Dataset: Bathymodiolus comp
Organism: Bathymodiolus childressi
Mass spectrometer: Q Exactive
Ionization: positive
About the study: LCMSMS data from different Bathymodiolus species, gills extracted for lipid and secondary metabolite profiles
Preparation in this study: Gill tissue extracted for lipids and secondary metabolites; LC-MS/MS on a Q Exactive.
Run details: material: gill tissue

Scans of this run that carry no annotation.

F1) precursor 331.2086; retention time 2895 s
331.2088 = 999; 269.2667 = 817; 302.8668 = 249; 258.8770 = 218; 98.9846 = 146; 268.2634 = 119; 270.2699 = 117; 284.8556 = 63; 240.8661 = 31; 303.8671 = 24; 259.8775 = 21

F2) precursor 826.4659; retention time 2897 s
316.1624 = 999; 570.3875 = 505; 314.1641 = 301; 346.1749 = 271; 184.0739 = 267; 315.1668 = 262; 364.1863 = 231; 600.3972 = 220; 582.3901 = 103; 569.3930 = 102; 90.9772 = 88; 248.2364 = 84; 599.4009 = 81; 504.6083 = 68; 231.2103 = 66; 733.3335 = 57; 204.9667 = 56; 118.9287 = 53; 67.0471 = 46

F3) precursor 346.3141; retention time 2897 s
284.2583 = 999; 285.2617 = 369; 266.2478 = 143; 212.8717 = 97; 274.8710 = 90; 338.8011 = 75; 272.8740 = 72; 210.8735 = 68; 270.8766 = 68; 83.0860 = 58; 235.0085 = 43; 69.0704 = 41; 81.0703 = 41; 57.0705 = 41; 90.9771 = 39; 253.0206 = 38; 97.1015 = 36; 318.0336 = 35; 276.8002 = 33; 95.0859 = 33; 346.3118 = 32; 343.1595 = 32; 109.1013 = 32; 208.8764 = 31; 267.2506 = 30; 71.0860 = 28; 93.0369 = 28; 256.1597 = 25

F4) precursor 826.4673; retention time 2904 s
316.1620 = 999; 315.1646 = 348; 570.3865 = 295; 600.3966 = 293; 314.1625 = 289; 364.1838 = 231; 346.1737 = 216; 248.2370 = 183; 569.3914 = 148; 184.0739 = 141; 424.2061 = 84; 90.9772 = 75; 582.3806 = 66; 363.1853 = 66; 335.1565 = 64; 344.1736 = 62; 317.1643 = 52; 310.2762 = 50; 588.4024 = 45; 599.4018 = 43; 498.2987 = 43; 491.3468 = 43; 287.8056 = 42; 703.3131 = 42; 385.4527 = 39; 86.0972 = 37; 542.4628 = 36; 232.2165 = 34; 149.9397 = 32; 124.0322 = 32

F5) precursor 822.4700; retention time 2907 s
312.1660 = 999; 342.1772 = 266; 360.1872 = 266; 566.3912 = 252; 596.4003 = 201; 184.0733 = 90; 90.9770 = 81; 248.2382 = 76; 231.2111 = 68; 331.1611 = 66; 567.3935 = 41; 578.3902 = 40; 420.2082 = 38; 313.1701 = 34; 502.4617 = 29; 310.1501 = 28; 378.1987 = 27; 597.4131 = 27; 324.1657 = 25; 301.1485 = 22; 584.3999 = 21

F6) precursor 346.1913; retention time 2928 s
284.2581 = 999; 346.1920 = 296; 285.2615 = 280; 255.1566 = 96; 266.2479 = 88; 274.8715 = 74; 287.1458 = 66; 212.8710 = 61; 273.1673 = 59; 338.7996 = 52; 81.0704 = 51; 95.0859 = 48; 210.8734 = 47; 343.1621 = 44; 270.8773 = 44; 208.8768 = 41; 97.1015 = 39; 83.0862 = 38; 69.0704 = 38; 229.1053 = 34; 279.2323 = 31; 90.9769 = 30; 272.8744 = 30; 67.0549 = 30; 318.0342 = 28; 57.0706 = 26; 300.0243 = 25; 109.1015 = 25; 267.2526 = 24

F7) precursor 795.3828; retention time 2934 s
350.9868 = 999; 467.3863 = 155; 274.9788 = 122; 348.9897 = 110; 272.9825 = 107; 184.0734 = 102; 90.9767 = 44; 59.0498 = 27

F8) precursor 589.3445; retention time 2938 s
95.0859 = 999; 493.3040 = 932; 139.0158 = 919; 90.9769 = 554; 191.1794 = 538; 59.0498 = 498; 539.3058 = 433; 81.0702 = 407; 495.1100 = 376; 123.1169 = 356; 177.1636 = 349; 175.1486 = 329; 521.3023 = 322; 80.9482 = 320; 217.1950 = 317; 163.1479 = 289; 137.1325 = 281; 133.0863 = 268; 149.1335 = 267; 142.9197 = 262

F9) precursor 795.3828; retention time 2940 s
350.9869 = 999; 274.9784 = 199; 348.9905 = 190; 467.3883 = 151; 272.9810 = 97; 349.9932 = 42; 184.0748 = 37; 468.3951 = 27; 135.9639 = 23; 602.2424 = 22; 351.9931 = 21; 513.9217 = 20

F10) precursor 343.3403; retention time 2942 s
282.2440 = 999; 93.0375 = 515; 91.0582 = 474; 77.0426 = 235; 105.0739 = 221; 75.0269 = 166; 73.0478 = 112; 282.2790 = 108; 274.8729 = 86; 283.2469 = 84; 119.0894 = 83; 270.8768 = 80; 79.0219 = 79; 208.8770 = 77; 97.1020 = 68; 57.0708 = 67; 243.0844 = 65; 133.1045 = 58; 333.2513 = 57; 59.0320 = 57; 83.0863 = 54; 67.0553 = 54; 71.0863 = 52; 95.0862 = 49; 111.1175 = 49; 69.0708 = 46; 81.0708 = 46; 61.0114 = 42; 95.0169 = 39; 329.3255 = 38; 85.1020 = 36; 334.8070 = 34; 279.2337 = 31; 240.2334 = 31; 161.1359 = 30; 87.0634 = 29

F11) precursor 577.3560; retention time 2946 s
577.3533 = 999; 497.2747 = 90; 90.9768 = 31; 505.3343 = 26; 387.4089 = 18; 400.3526 = 15; 148.8709 = 14; 63.0736 = 14

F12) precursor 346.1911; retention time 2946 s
284.2581 = 999; 346.1918 = 361; 285.2614 = 230; 266.2473 = 99; 255.1565 = 85; 212.8715 = 72; 273.1670 = 69; 338.7999 = 63; 270.8772 = 62; 274.8720 = 59; 287.1470 = 53; 95.0858 = 49; 81.0705 = 47; 272.8738 = 47; 69.0705 = 45; 343.1606 = 40; 97.1014 = 38; 83.0858 = 37; 208.8768 = 36; 57.0705 = 35; 118.0865 = 33; 229.1038 = 33; 279.2324 = 30; 318.0339 = 30; 210.8728 = 29; 90.9771 = 28; 109.1013 = 27; 253.0199 = 25; 235.0089 = 25; 273.8742 = 22; 126.0549 = 21

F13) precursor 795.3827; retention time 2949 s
350.9872 = 999; 184.0738 = 191; 274.9795 = 186; 467.3849 = 182; 348.9901 = 147; 272.9832 = 81; 90.9770 = 65; 349.9967 = 51; 660.8160 = 49; 59.0500 = 49; 86.0967 = 45; 753.7789 = 41; 351.9930 = 40; 486.5877 = 39; 98.9701 = 37; 188.2323 = 34

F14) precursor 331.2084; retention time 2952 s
331.2087 = 999; 269.2665 = 841; 302.8668 = 264; 258.8770 = 238; 98.9846 = 179; 268.2633 = 130; 270.2696 = 124; 284.8561 = 77; 240.8660 = 42; 303.8669 = 25; 259.8772 = 20; 178.8660 = 19

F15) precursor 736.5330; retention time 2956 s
736.5334 = 999; 184.0733 = 143; 90.9773 = 37; 59.0499 = 15; 482.3103 = 10; 51.9689 = 10; 560.2665 = 10; 113.0308 = 8; 52.0085 = 7

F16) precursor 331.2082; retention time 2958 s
331.2088 = 999; 269.2666 = 788; 302.8668 = 219; 258.8770 = 182; 98.9846 = 159; 268.2632 = 119; 270.2699 = 113; 284.8555 = 61; 240.8659 = 34; 303.8671 = 21

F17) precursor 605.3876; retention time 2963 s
605.3870 = 999; 90.9771 = 24; 80.9483 = 18; 358.8266 = 15; 184.8215 = 12; 361.0251 = 12; 446.3062 = 12; 62.9668 = 10

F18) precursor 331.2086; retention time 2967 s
331.2087 = 999; 269.2667 = 806; 302.8669 = 230; 258.8770 = 182; 98.9846 = 159; 270.2697 = 117; 268.2630 = 115; 284.8559 = 66; 240.8658 = 38; 303.8688 = 22; 67.0577 = 18

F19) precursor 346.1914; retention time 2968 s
284.2583 = 999; 346.1922 = 352; 285.2617 = 285; 266.2475 = 89; 287.1462 = 75; 212.8717 = 75; 338.8005 = 74; 274.8712 = 74; 255.1563 = 73; 273.1672 = 70; 270.8761 = 67; 95.0859 = 54; 81.0705 = 50; 57.0707 = 45; 210.8728 = 44; 90.9770 = 41; 272.8744 = 41; 83.0861 = 37; 343.1612 = 37; 97.1016 = 35; 69.0705 = 35; 109.1013 = 34; 229.1052 = 34; 318.0341 = 31; 208.8771 = 30; 279.2328 = 29; 71.0861 = 28; 228.8847 = 24; 126.0551 = 24

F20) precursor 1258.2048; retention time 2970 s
617.7688 = 999; 643.7479 = 913; 521.8492 = 567; 661.7572 = 547; 641.7485 = 532; 615.7707 = 502; 642.7512 = 456; 523.8485 = 409; 616.7729 = 401; 660.7636 = 230; 659.7606 = 215; 519.8507 = 208; 522.8508 = 168; 576.6696 = 167; 525.8458 = 163; 574.6708 = 117; 602.6826 = 109; 644.7448 = 108; 524.8460 = 98; 520.8511 = 97; 618.7699 = 94; 444.7650 = 86; 104.1073 = 75; 503.8386 = 71; 446.7626 = 70; 90.9768 = 68; 600.6889 = 64; 575.6735 = 63; 620.6891 = 63; 601.6859 = 35; 614.7681 = 33; 640.7614 = 32; 613.7654 = 31; 521.7742 = 31; 485.8274 = 31; 505.8371 = 31

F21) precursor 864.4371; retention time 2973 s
86.0969 = 999; 498.2976 = 743; 476.3132 = 378; 295.9880 = 322; 500.3116 = 288; 499.3012 = 278; 181.0260 = 259; 251.9979 = 235; 477.3122 = 177; 505.1338 = 172; 125.0000 = 151; 474.2983 = 142; 417.2385 = 128; 184.0736 = 115; 313.9980 = 102; 90.9772 = 94; 501.3158 = 56; 564.2093 = 55; 293.9886 = 51; 294.9906 = 47; 163.0156 = 47; 95.0860 = 46; 104.1071 = 45; 235.0375 = 42; 81.0706 = 35; 87.1001 = 34; 475.2964 = 34; 566.2216 = 33; 321.1437 = 32; 251.0011 = 30; 121.1015 = 28; 80.9489 = 26; 450.7034 = 26; 478.5495 = 25; 182.0302 = 25; 111.1384 = 24

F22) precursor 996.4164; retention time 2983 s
591.4387 = 999; 146.9818 = 587; 86.0969 = 346; 592.4414 = 161; 301.1419 = 113; 476.3169 = 68; 311.2570 = 67; 715.4274 = 66; 569.4572 = 66; 498.2965 = 39; 461.2084 = 34; 474.2988 = 31; 95.0863 = 29; 477.3119 = 27; 81.0704 = 26; 80.9484 = 23; 90.9772 = 22; 460.3127 = 22

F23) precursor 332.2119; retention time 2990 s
332.2124 = 999; 270.2698 = 515; 304.8647 = 479; 260.8749 = 438; 303.8675 = 161; 98.9846 = 154; 286.8540 = 154; 269.2668 = 142; 259.8777 = 140; 242.8642 = 69; 271.2728 = 55; 268.2639 = 53; 285.8574 = 52; 258.8778 = 45; 302.8668 = 41; 180.8637 = 27; 241.8662 = 21; 174.9395 = 19; 176.9383 = 17

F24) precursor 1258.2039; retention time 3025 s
617.7693 = 999; 643.7478 = 979; 615.7703 = 595; 641.7509 = 550; 521.8491 = 520; 661.7595 = 499; 642.7501 = 455; 523.8473 = 425; 616.7717 = 410; 659.7582 = 204; 660.7601 = 195; 576.6695 = 181; 519.8533 = 172; 522.8510 = 161; 525.8463 = 154; 618.7727 = 123; 524.8493 = 120; 602.6891 = 118; 444.7653 = 106; 574.6714 = 104; 644.7473 = 96; 520.8538 = 87; 446.7643 = 82; 104.1073 = 72; 575.6713 = 72; 503.8382 = 70; 614.7700 = 68; 505.8367 = 60; 613.7654 = 55; 548.6708 = 54; 633.7645 = 50; 600.6842 = 50; 442.7689 = 33; 620.6974 = 30; 485.8269 = 30; 601.6887 = 29

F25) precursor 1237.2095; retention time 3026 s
639.7539 = 999; 613.7723 = 967; 519.8512 = 441; 657.7639 = 402; 521.8496 = 319; 647.7465 = 290; 611.7755 = 260; 637.7542 = 258; 525.8500 = 218; 517.8532 = 212; 619.7689 = 208; 621.7679 = 203; 645.7458 = 202; 612.7728 = 202; 646.7469 = 159; 620.7656 = 150; 638.7540 = 147; 655.7610 = 147; 572.6766 = 146; 663.7517 = 136; 520.8522 = 121; 598.6877 = 118; 640.7486 = 117; 527.8428 = 84; 442.7663 = 66; 614.7649 = 62; 665.7521 = 60; 570.6754 = 49; 664.7581 = 48; 523.8513 = 48; 86.0970 = 45; 501.8380 = 44; 499.8372 = 42; 515.8512 = 42; 917.7971 = 42; 580.6733 = 40

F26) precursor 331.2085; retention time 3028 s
331.2088 = 999; 269.2667 = 844; 302.8668 = 229; 258.8769 = 199; 98.9846 = 158; 270.2697 = 119; 268.2632 = 116; 284.8556 = 67; 240.8666 = 33; 303.8684 = 24; 259.8779 = 19

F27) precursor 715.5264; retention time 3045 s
435.2867 = 999; 59.0499 = 301; 184.0728 = 247; 262.2530 = 135; 157.1014 = 101; 185.0766 = 96; 715.5311 = 58; 146.9816 = 57; 81.0703 = 49; 117.0914 = 44; 155.0851 = 44; 95.0859 = 38; 101.0601 = 34; 127.1119 = 34; 591.4427 = 33; 90.9771 = 31; 209.1319 = 30; 489.1638 = 30; 368.1928 = 30; 318.3973 = 28; 575.0156 = 28; 145.1010 = 26; 94.1053 = 25; 80.9490 = 24; 353.2259 = 23; 97.0657 = 21

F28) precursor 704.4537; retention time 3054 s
704.4530 = 999; 454.2597 = 419; 408.2545 = 405; 348.1965 = 295; 90.9772 = 137; 184.0741 = 115; 316.2134 = 97; 409.2396 = 87; 360.2144 = 77; 392.1881 = 70; 334.2235 = 68; 450.2327 = 34; 89.0606 = 33; 353.2691 = 33; 59.0499 = 30; 455.2626 = 28; 95.0859 = 24; 470.4702 = 24; 468.2417 = 24; 224.2697 = 23; 154.0296 = 22; 570.4355 = 22; 478.7278 = 21; 333.2227 = 21; 81.0705 = 18; 167.1994 = 16; 66.0813 = 15; 67.1004 = 15

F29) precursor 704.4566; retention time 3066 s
704.4554 = 999; 408.2550 = 326; 454.2616 = 302; 348.1992 = 261; 90.9776 = 103; 409.2461 = 98; 392.1882 = 94; 184.0744 = 86; 316.2148 = 81; 334.2243 = 78; 360.2168 = 75; 59.0500 = 70; 450.2332 = 42; 153.9534 = 18; 324.3078 = 18; 73.0156 = 18; 203.8446 = 17; 118.9612 = 16; 110.9540 = 16; 67.0551 = 16

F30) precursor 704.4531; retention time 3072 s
704.4526 = 999; 408.2538 = 414; 454.2588 = 363; 348.1965 = 321; 184.0730 = 119; 392.1878 = 103; 90.9771 = 101; 360.2138 = 89; 570.4355 = 64; 450.2303 = 57; 59.0499 = 38; 409.2416 = 38; 316.2138 = 32; 95.0860 = 27; 334.2226 = 27; 335.2234 = 20; 530.5894 = 19; 89.0601 = 19; 154.0302 = 18; 86.0969 = 17; 81.0701 = 17; 322.3713 = 16; 291.2938 = 16; 263.1868 = 16; 324.8219 = 15; 189.1627 = 15; 91.0188 = 14

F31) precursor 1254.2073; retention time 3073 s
613.7727 = 999; 639.7520 = 994; 657.7625 = 452; 519.8515 = 390; 521.8497 = 375; 611.7756 = 303; 637.7543 = 244; 517.8534 = 233; 612.7764 = 209; 638.7563 = 208; 572.6717 = 157; 655.7683 = 135; 520.8534 = 117; 640.7531 = 114; 614.7757 = 98; 598.6885 = 97; 442.7697 = 91; 656.7649 = 81; 518.8557 = 73; 570.6776 = 67; 501.8397 = 66; 104.1074 = 54; 444.7648 = 51; 658.7631 = 47; 440.7703 = 44; 616.6985 = 44; 503.8408 = 41; 515.8574 = 40; 522.8515 = 38; 629.7696 = 38; 544.6791 = 38; 499.8448 = 34; 595.7615 = 33; 571.6771 = 32

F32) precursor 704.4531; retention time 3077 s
704.4528 = 999; 454.2596 = 417; 408.2538 = 374; 348.1965 = 300; 316.2117 = 134; 90.9773 = 122; 409.2445 = 86; 360.2143 = 83; 59.0499 = 78; 184.0740 = 77; 392.1898 = 70; 570.4439 = 33; 353.2697 = 30; 450.2308 = 29; 89.0600 = 24; 334.2240 = 24; 291.1927 = 23; 602.0571 = 19; 86.0969 = 18; 478.0859 = 18; 105.0413 = 17; 185.2213 = 17; 96.0209 = 16; 79.1140 = 16

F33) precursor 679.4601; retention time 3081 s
679.4603 = 999; 90.9774 = 21; 184.0740 = 17; 89.0604 = 12; 59.0498 = 11; 597.5019 = 10; 372.7415 = 9; 495.1059 = 9; 67.0549 = 9

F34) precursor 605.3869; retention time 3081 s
605.3865 = 999; 90.9770 = 21; 171.0016 = 13; 259.7971 = 11; 354.8320 = 11; 125.1211 = 11; 66.9748 = 9

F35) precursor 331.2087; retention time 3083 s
331.2089 = 999; 269.2668 = 828; 302.8669 = 243; 258.8770 = 198; 98.9846 = 167; 268.2635 = 114; 270.2698 = 114; 284.8563 = 62; 240.8664 = 41; 303.8675 = 28; 259.8765 = 19

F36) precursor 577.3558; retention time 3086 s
577.3519 = 999; 497.2825 = 25; 272.8741 = 24; 86.0967 = 23; 81.0704 = 21; 59.0500 = 20; 90.9769 = 20; 474.2928 = 18; 95.0863 = 18; 139.0154 = 17; 290.2441 = 17; 109.1013 = 17; 316.2102 = 16; 206.9813 = 15; 497.8351 = 14; 169.1845 = 14; 304.7040 = 14; 137.8297 = 13; 175.1137 = 13

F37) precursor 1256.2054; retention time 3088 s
615.7704 = 999; 641.7497 = 959; 659.7609 = 496; 521.8500 = 455; 613.7711 = 433; 519.8520 = 411; 639.7531 = 374; 640.7528 = 330; 614.7736 = 321; 523.8487 = 266; 658.7648 = 172; 657.7610 = 156; 520.8503 = 139; 574.6707 = 136; 522.8503 = 125; 572.6724 = 98; 442.7690 = 83; 517.8544 = 81; 444.7654 = 79; 104.1074 = 75; 600.6857 = 72; 616.7688 = 70; 573.6759 = 67; 546.6799 = 65; 501.8394 = 65; 518.8556 = 65; 642.7501 = 59; 611.7555 = 52; 90.9770 = 33; 660.7637 = 32; 631.7646 = 30; 446.7636 = 28; 612.7687 = 26; 618.6946 = 25; 503.8431 = 25; 655.7657 = 21

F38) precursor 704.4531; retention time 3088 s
704.4523 = 999; 408.2542 = 458; 454.2595 = 370; 348.1956 = 288; 66.9668 = 133; 360.2151 = 96; 90.9772 = 88; 184.0740 = 79; 392.1877 = 72; 316.2124 = 67; 334.2241 = 65; 409.2417 = 37; 570.4337 = 33; 59.0500 = 32; 450.2310 = 28; 170.9546 = 22; 454.3160 = 21; 349.1983 = 20; 437.2304 = 20; 310.1423 = 20; 154.0293 = 18; 408.3069 = 17; 289.3552 = 17; 550.3961 = 17; 105.8945 = 15; 56.0836 = 15; 53.9473 = 14

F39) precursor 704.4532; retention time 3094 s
704.4526 = 999; 408.2544 = 374; 454.2600 = 312; 348.1966 = 258; 90.9771 = 82; 184.0732 = 75; 316.2141 = 67; 392.1880 = 65; 59.0498 = 65; 360.2176 = 57; 409.2432 = 33; 450.2280 = 26; 437.2324 = 26; 334.2232 = 24; 291.1940 = 22; 264.2673 = 18; 579.7419 = 18; 84.0031 = 17; 345.9834 = 17; 530.6451 = 17; 377.9135 = 17; 167.0607 = 16; 322.3105 = 16; 389.3825 = 16; 237.1958 = 16; 57.0344 = 15; 83.9166 = 14; 67.0551 = 14; 78.0683 = 14

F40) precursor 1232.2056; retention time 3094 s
641.7496 = 999; 615.7710 = 904; 659.7610 = 450; 521.8499 = 407; 639.7523 = 378; 519.8517 = 374; 613.7728 = 354; 640.7532 = 314; 614.7752 = 268; 523.8469 = 218; 657.7625 = 183; 658.7638 = 155; 522.8511 = 136; 574.6717 = 125; 520.8542 = 110; 642.7515 = 93; 600.6864 = 77; 616.7722 = 76; 444.7651 = 69; 517.8529 = 59; 660.7610 = 57; 442.7682 = 56; 503.8404 = 55; 573.6740 = 55; 572.6727 = 53; 90.9772 = 50; 631.7638 = 44; 104.1076 = 44; 546.6761 = 43; 505.8387 = 43; 446.7681 = 36; 618.6959 = 30; 86.0970 = 29; 607.7747 = 26; 612.7690 = 25; 501.8383 = 25
